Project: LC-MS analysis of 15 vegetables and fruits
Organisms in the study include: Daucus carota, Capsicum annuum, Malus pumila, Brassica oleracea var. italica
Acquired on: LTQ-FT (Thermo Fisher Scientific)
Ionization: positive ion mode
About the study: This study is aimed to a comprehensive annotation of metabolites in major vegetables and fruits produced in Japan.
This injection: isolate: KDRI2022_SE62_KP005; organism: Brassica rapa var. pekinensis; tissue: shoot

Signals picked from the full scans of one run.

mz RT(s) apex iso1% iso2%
289.091 753 4.3e5 14 -
667.228 753 3.2e5 - -
705.183 753 1.9e5 - -
525.121 753 1.8e5 - -
687.172 753 1.7e5 - -
408.150 753 1.6e5 - -
504.190 753 1.3e5 - -
702.266 753 1.2e5 - -
885.247 753 1.0e5 - -
684.254 753 9.6e4 - -
271.081 753 9.5e4 - -
363.068 753 7.5e4 - -
454.155 753 7.5e4 - -
145.049 753 7.1e4 - -
723.193 756 3.2e5 29 -
543.131 756 2.8e5 - -
204.086 756 2.2e5 - -
464.142 756 8.8e4 - -
519.177 758 6.0e5 19 -
281.080 758 3.2e5 - -
219.026 758 2.0e5 - -
266.123 758 9.1e4 - -
198.097 758 6.8e4 - -
177.061 761 1.0e5 - -
191.102 764 4.8e5 - -
427.094 764 3.3e5 17 -
353.115 764 9.3e4 - -
533.217 775 1.1e5 - -
446.186 778 4.5e5 19 -
494.153 778 2.1e5 - -
432.170 780 3.7e5 - -
489.192 780 1.7e5 - -
783.214 780 1.1e5 - -
462.181 780 6.3e4 - -
360.149 783 1.1e6 14 -
343.123 783 3.8e5 11 -
276.119 783 2.1e5 - -
618.233 783 1.9e5 21 -
885.246 783 1.1e5 35 -
725.199 783 1.0e5 - -
1047.291 783 9.7e4 - -
543.131 785 7.7e5 20 9
522.202 785 5.6e5 17 -
487.165 785 4.1e5 16 -
705.184 785 3.7e5 30 -
649.216 785 3.7e5 24 -
620.239 785 3.6e5 - -
684.255 785 2.3e5 - -
525.121 785 1.6e5 - -
286.092 785 1.6e5 - -
667.230 785 1.5e5 32 -
289.091 785 1.5e5 - -
685.241 785 1.5e5 32 -
342.139 785 1.2e5 - -
867.234 785 1.1e5 - -
363.068 785 1.0e5 - -
687.179 785 1.0e5 - -
864.318 785 9.6e4 - -
1026.373 785 9.4e4 75 -
594.223 785 8.8e4 - -
652.226 785 6.2e4 - -
458.186 788 5.6e6 20 4
800.302 788 2.6e5 - -
490.174 788 2.5e5 22 -
231.134 788 1.3e5 - -
612.644 788 8.0e4 - -
828.298 788 6.7e4 - -
433.174 788 6.2e4 - -
702.264 791 5.1e5 32 10
846.305 791 2.1e5 - -
1065.311 791 1.6e5 45 -
1044.380 791 1.6e5 47 -
503.207 791 1.0e5 - -
883.255 791 8.4e4 - -
476.193 791 7.5e4 - -
712.198 791 7.3e4 - -
1188.445 791 6.3e4 - -
504.191 794 2.0e6 17 4
381.078 794 1.8e6 14 7
723.193 794 8.6e5 26 14
379.134 794 1.8e5 - -
606.186 794 1.2e5 - -
264.071 797 7.4e5 10 -
246.060 797 2.4e5 - -
547.233 797 9.2e4 - -
986.256 797 7.0e4 - -
644.142 801 2.7e5 24 12
623.214 801 7.9e4 - -
302.027 804 1.6e5 - -
335.063 804 9.8e4 - -
677.178 804 6.3e4 - -
222.097 804 6.3e4 - -
441.110 809 1.4e5 - -
263.016 821 6.8e5 6 6
242.087 821 1.3e5 - -
1027.378 821 7.6e4 - -
277.102 821 7.1e4 - -
255.097 826 2.8e5 - -
484.115 826 1.3e5 - -
571.233 826 8.0e4 - -
256.081 833 1.8e6 13 -
309.128 833 1.5e5 - -
664.115 837 1.6e6 - -
677.019 837 2.3e5 - -
675.748 837 2.0e5 - -
747.084 837 1.5e5 - -
671.961 837 1.4e5 - -
962.243 837 1.2e5 - -
325.043 837 1.2e5 - -
610.564 837 1.0e5 - -
615.790 837 7.7e4 - -
1120.602 837 7.0e4 - -
670.703 837 7.0e4 - -
308.091 841 2.2e6 10 3
342.139 841 3.3e5 - -
507.130 841 2.2e5 - -
673.219 841 2.2e5 - -
614.738 841 1.6e5 - -
843.092 841 1.3e5 - -
612.643 841 1.3e5 - -
748.638 841 1.2e5 - -
959.670 841 8.9e4 - -
372.113 844 2.5e5 - -
490.026 844 2.2e5 - -
452.070 844 2.1e5 - -
256.129 844 1.5e5 - -
469.098 844 7.9e4 - -
381.078 867 1.1e5 - -
150.058 891 6.4e4 - -
360.149 914 6.4e4 17 -
230.990 923 1.8e5 6 8
210.060 928 1.0e5 8 -
259.092 1095 1.1e5 12 -
308.090 1221 2.3e6 - -
374.107 1230 2.9e5 15 -
182.081 1238 1.7e5 11 -
332.133 1258 1.9e5 14 -
259.092 1308 9.6e4 - -
261.144 1308 6.6e4 - -
613.157 1317 5.2e5 25 13
307.082 1317 3.9e5 24 -
245.076 1421 1.3e5 - -
319.149 1426 1.6e5 16 -
677.018 1428 8.9e4 - -
673.219 1428 8.7e4 - -
612.643 1428 6.5e4 - -
132.102 1430 1.5e5 - -
675.748 1430 8.9e4 - -
898.335 1430 7.6e4 - -
750.201 1430 7.1e4 - -
614.738 1430 7.1e4 - -
263.196 1430 6.3e4 - -
363.154 1462 9.0e4 - -
328.124 1462 8.6e4 - -
294.154 1462 7.1e4 - -
182.081 1466 6.5e5 9 -
814.215 1466 4.3e5 38 21
633.143 1469 1.2e6 27 18
369.128 1469 3.9e5 18 -
452.070 1469 1.5e5 - -
372.113 1469 1.3e5 - -
469.096 1469 7.4e4 - -
583.164 1474 2.2e5 28 16
319.149 1478 1.5e5 15 -
132.102 1488 9.5e4 - -
636.244 1492 2.8e5 29 14
268.103 1497 1.0e6 10 -
772.245 1497 6.9e4 41 -
505.150 1500 1.3e5 18 -
294.100 1519 8.4e4 - -
391.083 1530 1.1e5 14 -
284.098 1547 1.5e5 11 -
342.140 1595 2.1e5 14 -
325.139 1603 1.3e5 17 -
391.083 1625 2.2e5 14 8
294.100 1625 1.9e5 12 -
360.132 1643 6.5e4 - -
325.139 1656 3.1e5 17 -
644.265 1656 1.0e5 32 -
508.147 1656 6.7e4 25 -
415.218 1661 7.9e4 - -
358.089 1682 8.7e4 15 6
365.191 1723 1.1e5 17 -
320.133 1727 8.5e4 15 -
393.099 1731 2.1e5 15 9
296.116 1731 1.8e5 13 -
485.211 1749 8.0e5 25 5
544.258 1753 8.1e4 - -
671.959 1758 7.4e4 - -
714.231 1760 8.1e4 - -
685.279 1760 7.4e4 - -
166.086 1763 1.5e6 10 -
331.165 1763 1.3e5 18 -
750.202 1763 9.7e4 - -
674.480 1763 8.2e4 - -
962.246 1763 6.8e4 - -
706.228 1766 3.6e6 34 17
207.112 1766 4.4e5 14 -
673.217 1766 1.6e5 - -
675.749 1766 1.5e5 - -
